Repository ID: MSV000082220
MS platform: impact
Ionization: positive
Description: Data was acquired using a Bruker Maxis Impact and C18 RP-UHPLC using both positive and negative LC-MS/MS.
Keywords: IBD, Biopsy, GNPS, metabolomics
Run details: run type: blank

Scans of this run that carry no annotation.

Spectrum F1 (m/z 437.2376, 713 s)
m/z	relative abundance
435.2190	0.12
437.2385	1.00

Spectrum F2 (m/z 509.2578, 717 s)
m/z	relative abundance
80.9500	0.05
506.3506	0.06
507.2041	0.05
507.2438	0.10
507.3310	0.05
509.2596	1.00

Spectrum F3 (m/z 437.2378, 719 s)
m/z	relative abundance
435.1749	0.05
435.2184	0.11
437.2372	1.00

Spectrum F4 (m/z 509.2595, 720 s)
m/z	relative abundance
506.2602	0.06
507.2427	0.09
507.3192	0.04
509.2578	1.00

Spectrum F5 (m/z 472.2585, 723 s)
m/z	relative abundance
133.0845	0.06
216.9234	0.06
472.2571	1.00

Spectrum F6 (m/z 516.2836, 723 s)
m/z	relative abundance
133.0874	0.05
158.9629	0.07
450.2444	0.05
516.2835	1.00

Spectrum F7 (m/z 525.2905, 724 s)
m/z	relative abundance
144.0724	0.05
270.3151	0.05
494.2740	0.36
494.7780	0.08
522.2662	0.06
522.5989	1.00
522.7734	0.07
522.9512	0.08
523.2743	0.18
523.6011	0.44
523.7764	0.08
525.2887	0.88

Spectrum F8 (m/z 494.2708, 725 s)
m/z	relative abundance
133.0896	0.05
494.2714	1.00

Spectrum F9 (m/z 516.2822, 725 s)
m/z	relative abundance
80.9488	0.02
513.6107	0.04
516.2830	1.00

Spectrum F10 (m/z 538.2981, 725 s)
m/z	relative abundance
80.9491	0.03
89.0593	0.02
133.0867	0.02
144.0782	0.03
166.0911	0.03
206.8932	0.02
216.9241	0.02
282.2794	0.04
408.7879	0.02
472.2553	0.04
472.7577	0.02
538.2963	1.00

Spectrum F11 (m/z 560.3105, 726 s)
m/z	relative abundance
80.9501	0.02
82.9461	0.02
133.0862	0.02
158.9627	0.02
184.8906	0.01
226.9530	0.02
494.2703	0.06
494.7705	0.04
530.2809	0.02
537.2903	0.02
537.6271	0.01
556.9570	0.02
557.3041	0.04
560.3091	1.00

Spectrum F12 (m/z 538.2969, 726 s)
m/z	relative abundance
133.0872	0.01
166.0912	0.02
177.1124	0.02
216.9253	0.02
282.2762	0.04
472.2607	0.03
472.7627	0.03
536.3007	0.02
536.6152	0.03
538.2966	1.00

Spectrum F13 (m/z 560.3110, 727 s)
m/z	relative abundance
89.0608	0.01
90.9758	0.02
133.0877	0.02
158.9643	0.02
166.0943	0.01
188.1032	0.01
221.1405	0.01
494.2706	0.03
494.7654	0.02
537.2903	0.03
537.6255	0.03
537.9598	0.01
556.9622	0.01
557.6245	0.01
560.3105	1.00

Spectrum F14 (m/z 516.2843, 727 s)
m/z	relative abundance
89.0628	0.03
513.2841	0.03
513.6139	0.06
516.2840	1.00

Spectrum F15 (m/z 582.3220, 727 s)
m/z	relative abundance
80.9472	0.01
89.0612	0.01
133.0871	0.02
144.0788	0.01
166.0888	0.02
177.1125	0.01
180.0884	0.01
188.1039	0.01
516.2856	0.02
516.7855	0.02
537.2905	0.03
537.6228	0.02
537.9581	0.02
566.6428	0.01
567.3029	0.01
580.3210	0.02
580.6516	0.04
582.3236	1.00

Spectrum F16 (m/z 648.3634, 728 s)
m/z	relative abundance
144.0774	0.04
581.3172	0.06
581.6497	0.04
582.3246	0.04
582.8201	0.04
601.3362	0.09
601.6690	0.08
614.0871	0.03
625.3430	0.13
625.6761	0.14
626.0074	0.12
645.0157	0.05
645.3581	0.15
645.6932	0.11
646.0321	0.06
646.3598	0.05
646.8501	0.07
648.3633	1.00

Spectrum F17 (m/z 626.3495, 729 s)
m/z	relative abundance
133.0878	0.05
144.0766	0.09
557.3110	0.10
557.6444	0.08
560.3096	0.05
581.3174	0.14
581.6510	0.09
581.9839	0.06
601.3352	0.22
601.6681	0.17
602.0038	0.08
606.3279	0.06
607.0787	0.05
623.0322	0.49
624.0353	0.13
624.3440	0.08
624.8403	0.13
626.3481	1.00

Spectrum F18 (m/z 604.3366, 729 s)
m/z	relative abundance
133.0851	0.03
557.3068	0.27
557.6436	0.22
557.9781	0.11
558.3123	0.04
581.3221	0.06
581.6506	0.06
584.8207	0.05
586.6606	0.08
586.9943	0.05
589.0762	0.03
601.3359	1.00
601.6699	0.84
602.0029	0.42
602.3382	0.20
602.6734	0.07
602.8210	0.09
604.3361	0.28
